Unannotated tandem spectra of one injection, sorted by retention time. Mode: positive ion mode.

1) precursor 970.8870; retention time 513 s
strong (>30%): 277.218 353.225 354.229 395.236 631.441 639.483 655.490 671.487 672.500 673.496 687.484 689.502 703.465
medium (5-30%): 155.106 628.601 674.508 719.546 881.622

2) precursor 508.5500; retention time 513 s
strong (>30%): 508.549
weak (<5%): 109.099 125.096 147.117 155.140 160.122 161.132 180.103 252.252 254.250 299.984 345.221 409.158 415.345 416.359 465.385 466.392 467.348

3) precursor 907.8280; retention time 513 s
strong (>30%): 91.052 163.114 244.203 262.746 429.105 613.461 613.479 613.502 614.461 617.498 627.471 631.500 825.549
medium (5-30%): 228.134 253.182 599.508 628.472 842.541

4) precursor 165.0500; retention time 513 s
strong (>30%): 124.091 149.090
medium (5-30%): 83.061 84.064 107.061 121.073 124.079 125.087 137.094 140.053 148.084 148.093

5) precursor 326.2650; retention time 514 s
strong (>30%): 284.289 301.142 309.269
medium (5-30%): 88.020 89.060 124.081 151.111 186.144 204.851 215.895 217.882 219.078 247.246 265.237 285.302 307.208 309.303 309.320

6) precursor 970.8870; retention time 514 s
strong (>30%): 357.149 671.483 673.494 674.501 687.481 688.482 715.458 787.604 953.742
medium (5-30%): 119.080 162.129 455.169 639.522 689.483 755.564 800.609 823.612 884.645

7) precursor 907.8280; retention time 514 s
strong (>30%): 119.080 179.130 277.208 301.208 337.280 341.022 351.252 463.336 489.366 583.386 595.360 611.463 612.475 613.483 651.457 655.473 715.536 833.596

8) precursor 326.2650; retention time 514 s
strong (>30%): 69.068 165.111 227.105 308.298 309.282
medium (5-30%): 112.075 138.052 153.072 227.149 245.875 247.232 283.042 284.059 308.269 310.265 310.280 311.296 326.262

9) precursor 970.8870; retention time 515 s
strong (>30%): 354.243 437.256 653.467 671.842 673.508 674.531 675.508 687.476 688.505 689.496 770.561 773.596 802.629 881.614 881.653 882.646 968.708
medium (5-30%): 641.494

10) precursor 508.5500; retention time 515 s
strong (>30%): 508.546
weak (<5%): 73.029 109.103 145.106 149.033 161.134 172.109 177.162 180.191 185.158 193.092 217.152 281.177 300.007 330.968 418.041 430.278 437.404

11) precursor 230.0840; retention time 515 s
strong (>30%): 148.077 148.090 149.091 173.075 189.098 189.119 191.135 202.105 214.114
medium (5-30%): 149.079 173.086 188.136

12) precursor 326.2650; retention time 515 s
strong (>30%): 123.095 171.162 243.878 266.260 281.077 308.294 309.278
medium (5-30%): 115.967 149.137 203.853 245.868 245.889 246.873 264.229 265.246 268.980 269.128 287.174

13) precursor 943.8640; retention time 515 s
strong (>30%): 133.102 140.061 327.291 336.173 337.277 492.369 529.391 546.658 597.501 598.485 599.492 613.482 647.473 687.490 688.484 701.539 714.500 924.230

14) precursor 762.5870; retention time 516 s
strong (>30%): 599.513 621.487 622.483 623.494 719.474 720.459
medium (5-30%): 102.123 120.973 262.215 303.231 361.086 361.276 439.220 467.373 541.339 600.523 622.604 719.443

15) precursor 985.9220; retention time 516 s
strong (>30%): 81.066 319.231 355.060 455.368 468.395 683.450 687.531 688.522 689.512 690.518 713.600 732.031 756.631 825.645 896.615 967.718 967.761 983.753

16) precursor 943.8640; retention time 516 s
strong (>30%): 131.093 234.169 337.277 531.384 599.495 613.473 615.488 631.492 647.478 687.475
medium (5-30%): 275.227 339.164 597.500 611.470 673.489 687.507 892.710 895.624

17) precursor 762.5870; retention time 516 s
strong (>30%): 599.498 621.480 719.470 762.584
medium (5-30%): 120.966 164.003 293.188 353.226 405.262 505.335 573.402 622.479 622.500 623.499 693.230 720.466
weak (<5%): 356.078 489.359

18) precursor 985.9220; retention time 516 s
strong (>30%): 585.429 611.471 688.518 896.633
medium (5-30%): 227.173 273.192 349.204 489.370 687.461 689.497 702.458 724.471 743.509 784.476 794.155 827.598 829.535 970.759

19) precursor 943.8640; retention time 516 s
strong (>30%): 187.145 315.237 336.266 337.277 491.378 547.395 548.408 612.469 647.487 786.609 908.719
medium (5-30%): 302.259 577.514 687.475 688.442 809.635 819.544 941.710

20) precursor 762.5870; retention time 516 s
strong (>30%): 621.491 746.543 762.592
medium (5-30%): 120.970 164.002 189.127 247.228 296.219 339.297 365.229 599.504 599.532 601.517 621.699 622.486 691.276 719.491 720.435

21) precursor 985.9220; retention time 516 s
strong (>30%): 109.101 353.263 491.361 545.852 578.513 631.485 676.543 688.526 777.498 794.211 899.640 958.696 982.446
medium (5-30%): 237.111 478.311 577.530 660.327 968.545

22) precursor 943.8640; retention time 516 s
strong (>30%): 319.196 337.272 599.505 636.482
medium (5-30%): 259.200 261.222 313.276 517.397 517.872 569.401 613.488 615.499 631.499 636.953 653.446 655.455 656.471 898.129

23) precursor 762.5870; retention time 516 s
strong (>30%): 89.061 174.074 458.712 599.499 621.483 622.497 719.449
medium (5-30%): 73.028 120.964 133.085 214.919 383.862 416.473 503.748 659.052 676.169 693.781 724.495

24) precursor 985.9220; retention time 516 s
strong (>30%): 87.043 89.059 95.087 107.081 192.961 326.016 337.274 348.867 394.214 424.243 443.028 474.852 577.517 587.890 599.501 655.362 659.988 854.578

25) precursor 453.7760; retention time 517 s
strong (>30%): 77.896 191.823 225.905 294.802 295.195 299.891 334.162 334.784 335.180 337.181 374.861 409.215 409.712 413.203 413.223 413.270 413.382 414.378

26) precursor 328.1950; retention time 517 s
strong (>30%): 172.862 202.872 246.862
medium (5-30%): 158.867 171.865 186.861 201.885 204.872 218.867 245.866 246.935 247.861 247.893 248.862
weak (<5%): 157.895 190.873 203.870 247.876

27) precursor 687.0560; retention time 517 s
strong (>30%): 335.218 351.216 379.240 425.249 455.184 547.470
medium (5-30%): 163.019 303.214 321.194 335.159 337.262 337.281 343.222 353.233 361.232 389.225 426.246 512.676

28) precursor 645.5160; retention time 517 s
strong (>30%): 317.175 336.172 337.182 337.276 401.349 476.688 496.218 535.330 537.246 563.452 564.463 577.512 600.299 625.486 625.994
medium (5-30%): 367.974 597.018 599.506

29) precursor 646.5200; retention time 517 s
strong (>30%): 139.030 175.053 319.198 330.749 335.171 337.186 404.222 412.778 476.735 563.458 564.471 633.476 635.092
medium (5-30%): 331.123 337.273 453.555 513.118 630.496

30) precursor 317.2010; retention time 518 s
strong (>30%): 161.919 172.862 188.900 188.909 189.913 206.916 208.916 233.904 234.910 236.831 236.912 238.904
medium (5-30%): 190.902 192.845 201.911 238.830 247.917 275.921

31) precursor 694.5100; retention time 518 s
strong (>30%): 226.064 252.085 308.140 310.158 336.172 336.187 384.202 410.218 523.656 538.129 552.489 552.511 577.523 633.494
medium (5-30%): 170.002 294.133 338.195 558.597

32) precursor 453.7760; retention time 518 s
strong (>30%): 242.813 291.837 325.810 326.794 334.300 335.162 337.180 371.801 395.871 413.268 413.380 414.377 420.191
medium (5-30%): 109.061 328.306 328.828 387.250 414.260

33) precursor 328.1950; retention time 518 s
strong (>30%): 172.861 202.872 246.863
medium (5-30%): 128.872 186.860 190.872 201.884 203.872 218.867 247.860 248.860
weak (<5%): 156.867 173.868 201.857 204.868 207.833 244.869 247.884

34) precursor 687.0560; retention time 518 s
strong (>30%): 145.008 303.190 336.205 343.222 351.210 361.230 379.242 425.246
medium (5-30%): 114.999 163.016 317.186 317.197 335.220 378.797 380.256 426.240 547.472 585.438

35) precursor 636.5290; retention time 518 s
strong (>30%): 355.241 373.249 381.253 381.267 563.455 563.475
medium (5-30%): 277.131 339.277 355.688 392.212 394.725 463.131 488.524 492.310 509.749 564.107 571.244 605.203

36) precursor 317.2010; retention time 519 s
strong (>30%): 161.921 172.860 188.907 189.915 206.916 233.903 234.860 234.911 236.834
medium (5-30%): 192.844 192.922 201.915 208.919 229.909 231.897 236.900 236.914 238.832

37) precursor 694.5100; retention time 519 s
strong (>30%): 240.083 310.153 336.172 337.174 365.151 408.242 451.772 480.720 500.242 552.172 552.514 553.507 576.223 632.228
medium (5-30%): 151.117 430.203 479.804 554.519

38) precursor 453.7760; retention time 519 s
strong (>30%): 246.863 282.752 297.809 305.187 333.166 335.173 335.294 337.187 345.336 371.806 395.874 413.267
medium (5-30%): 281.807 335.155 335.800 348.846 432.684 436.086

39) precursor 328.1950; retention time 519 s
strong (>30%): 172.863 202.873 246.861
medium (5-30%): 141.958 190.871 201.885 218.867 244.871 245.866 246.875 247.841 247.861 247.890
weak (<5%): 156.855 157.900 217.860 232.844 248.865

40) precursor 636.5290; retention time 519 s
strong (>30%): 355.236 373.252 400.278 421.662 449.700 582.473
medium (5-30%): 95.085 392.912 399.263 436.356 441.450 447.077 488.682 504.997 533.660 563.465 581.470 599.518

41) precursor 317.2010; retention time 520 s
strong (>30%): 161.920 172.861 188.908 189.910 206.916 233.903 234.911
medium (5-30%): 131.910 133.925 190.906 192.844 201.913 205.909 208.918 236.834 236.910 238.835 238.907

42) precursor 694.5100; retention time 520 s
strong (>30%): 252.293 410.211 419.906 430.194 492.660 552.511 581.118 585.881 610.078
medium (5-30%): 71.052 254.096 336.158 336.177 503.167 513.200 519.156 557.187 650.624

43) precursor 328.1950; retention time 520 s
strong (>30%): 172.862 202.871 246.861
medium (5-30%): 166.892 171.859 186.866 195.919 201.884 209.823 225.089 247.863 247.898
weak (<5%): 173.008 173.868 190.870 241.063 245.862 248.855

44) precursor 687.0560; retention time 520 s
strong (>30%): 318.218 335.216 343.228 379.238 425.243 484.338
medium (5-30%): 145.006 296.121 303.183 321.198 349.186 351.206 425.267 457.723 463.716 540.901 598.663 623.460

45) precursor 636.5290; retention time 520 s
strong (>30%): 136.117 285.177 345.234 355.240 381.263 386.292 389.438 425.246 453.217 456.206 489.005 505.136 510.730 513.689 524.773 564.445 573.149 619.488

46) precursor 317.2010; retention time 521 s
strong (>30%): 161.918 172.861 188.905 189.910 206.918 233.903 234.865 234.911 236.834
medium (5-30%): 190.848 192.845 201.914 216.877 235.864 236.909 236.922 238.829 251.913

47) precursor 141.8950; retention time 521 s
strong (>30%): 102.013 103.955
medium (5-30%): 60.988
weak (<5%): 102.078 120.019 120.028

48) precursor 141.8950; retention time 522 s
strong (>30%): 102.014 103.956
medium (5-30%): 60.986
weak (<5%): 103.014 104.006 120.024

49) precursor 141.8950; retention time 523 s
strong (>30%): 102.013
medium (5-30%): 60.986 82.939 103.956 120.022
weak (<5%): 78.999 103.014

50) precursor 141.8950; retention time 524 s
strong (>30%): 102.014
medium (5-30%): 60.987 103.955
weak (<5%): 100.956 120.025

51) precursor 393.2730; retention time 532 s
strong (>30%): 96.082 238.911 272.892 273.312 276.877 277.980 281.313 284.842 288.829 289.830 295.089 298.344 305.817 309.899 321.374 335.882 349.055 350.890

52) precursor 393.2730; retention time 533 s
strong (>30%): 193.007 208.919 260.834 277.865 282.934 286.091 286.869 289.805 293.830 296.893 298.308 305.830 313.809 323.351 341.327 349.047 354.223 369.884

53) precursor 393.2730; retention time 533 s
strong (>30%): 105.071 119.086 172.865 197.775 200.981 254.313 261.232 276.879 281.168 282.324 287.333 297.362 304.835 314.799 349.056 386.306
medium (5-30%): 220.998 327.184

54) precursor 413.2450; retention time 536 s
strong (>30%): 334.837
medium (5-30%): 91.869 94.924 148.135 151.151 218.144 230.848 252.273 278.839 321.838 326.828 330.998 332.836 333.849 347.133 353.226 379.052 395.071

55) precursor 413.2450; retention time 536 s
strong (>30%): 260.824 334.836 353.231 366.976
medium (5-30%): 241.093 258.887 275.311 280.844 284.854 288.803 292.921 296.099 297.812 305.847 313.729 322.333 332.872 367.888

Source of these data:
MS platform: Xevo TQ MS
Run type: blank
Study: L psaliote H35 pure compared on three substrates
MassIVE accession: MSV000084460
